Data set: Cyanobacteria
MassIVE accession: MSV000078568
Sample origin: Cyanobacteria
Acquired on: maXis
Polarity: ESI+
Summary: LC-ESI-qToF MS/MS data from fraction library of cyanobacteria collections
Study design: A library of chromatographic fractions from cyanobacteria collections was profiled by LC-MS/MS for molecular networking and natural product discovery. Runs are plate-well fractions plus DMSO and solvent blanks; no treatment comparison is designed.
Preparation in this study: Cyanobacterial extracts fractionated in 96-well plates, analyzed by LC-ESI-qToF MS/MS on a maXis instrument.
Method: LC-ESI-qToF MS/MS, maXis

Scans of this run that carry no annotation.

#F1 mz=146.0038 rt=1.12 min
m/z  abundance
116.004  999
107.001  425
125.010  320
123.992  258
105.980  176
130.008  148
117.006  119
89.982  118
116.108  114
97.994  110
126.005  110
113.993  108
133.980  104
119.069  97
128.107  95
107.995  93
128.948  93
142.120  93
114.985  91
115.965  89
111.085  85
81.998  82

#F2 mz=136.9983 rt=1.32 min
m/z  abundance
116.004  999
106.998  487
97.993  210
125.007  127
117.000  75
118.016  75
110.993  68
105.073  63
96.954  54
108.983  54
134.977  54
91.054  53
107.040  53
116.025  50
109.010  48
99.987  47
121.967  43

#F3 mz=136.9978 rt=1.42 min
m/z  abundance
107.000  999
116.003  553
108.995  237
97.993  213
124.972  173
110.993  137
108.014  122
118.001  120
121.043  117
116.931  111
125.009  105
134.938  102
114.987  100
118.948  100
121.082  83
126.005  83
129.036  79
135.047  79
134.978  55

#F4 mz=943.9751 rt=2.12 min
m/z  abundance
943.989  999
235.146  102
809.714  95
857.405  94
816.195  82
820.083  82
745.859  81
682.680  79
751.010  79
738.272  77
792.694  77
834.745  77
871.649  77
644.264  76
709.396  76
742.194  76
752.320  76
655.890  74
829.658  74
845.493  74
857.131  74
861.302  74

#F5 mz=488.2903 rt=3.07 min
m/z  abundance
413.267  999
470.288  696
414.267  450
432.303  374
303.124  298
485.804  284
411.216  260
133.099  256
370.898  256
314.904  251
315.116  227
412.278  227
257.189  222
91.052  218
378.116  218
473.273  218
176.981  213
443.255  213
199.152  208
355.727  208
357.174  208
473.303  208

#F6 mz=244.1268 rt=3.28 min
m/z  abundance
203.103  999
221.116  205
204.105  192
205.111  97
153.047  78
180.986  67
209.196  64
244.129  62
157.944  59
169.070  55
189.127  55
177.069  54
137.011  51
134.936  49
214.069  49
222.123  48
163.116  47
196.931  47
185.049  45
167.134  43
220.961  43

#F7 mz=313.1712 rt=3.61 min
m/z  abundance
235.127  999
233.934  752
264.890  741
290.909  707
212.117  673
204.100  651
216.944  628
245.077  628
135.086  595
297.996  595
159.120  572
175.053  572
279.199  572
223.132  550
233.146  550
273.916  550
203.163  539
271.127  539
295.083  539
121.063  527
291.932  527
293.241  527

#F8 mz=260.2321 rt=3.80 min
m/z  abundance
228.061  999
175.072  739
216.924  695
146.095  684
180.997  674
133.092  641
208.930  641
134.094  587
157.108  565
258.281  554
197.977  521
159.014  511
202.084  478
243.084  478
119.916  467
130.065  467
204.058  456
192.070  434
217.076  424
116.906  391
177.872  380
200.925  380

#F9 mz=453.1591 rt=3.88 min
m/z  abundance
365.257  999
365.354  933
451.237  933
351.378  916
225.060  866
302.881  866
257.246  849
410.833  849
67.891  799
140.068  799
245.093  799
264.065  799
451.366  799
144.001  782
152.052  782
309.180  782
415.230  766
260.117  749
374.914  749
390.390  749
275.087  733
318.943  733

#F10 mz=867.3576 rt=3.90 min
m/z  abundance
453.166  999
454.171  214
455.171  127
437.186  85
748.650  61
653.975  58
302.178  57
519.003  50
451.087  49
439.186  41
768.180  40
453.339  39
696.998  39
794.899  37
575.849  36
656.731  35
730.292  35
200.950  34
724.708  34
454.233  33
640.052  33
641.760  33

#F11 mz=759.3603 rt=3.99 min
m/z  abundance
437.193  999
438.196  433
341.171  101
439.201  95
321.097  79
133.987  71
547.013  69
178.042  68
347.186  65
303.110  64
650.965  64
325.165  62
599.671  62
436.155  58
529.187  58
435.794  56
440.214  55
487.497  55
541.247  55
715.772  55
584.758  53
595.273  53

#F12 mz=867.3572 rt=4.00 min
m/z  abundance
453.167  999
454.170  286
455.165  163
456.167  32
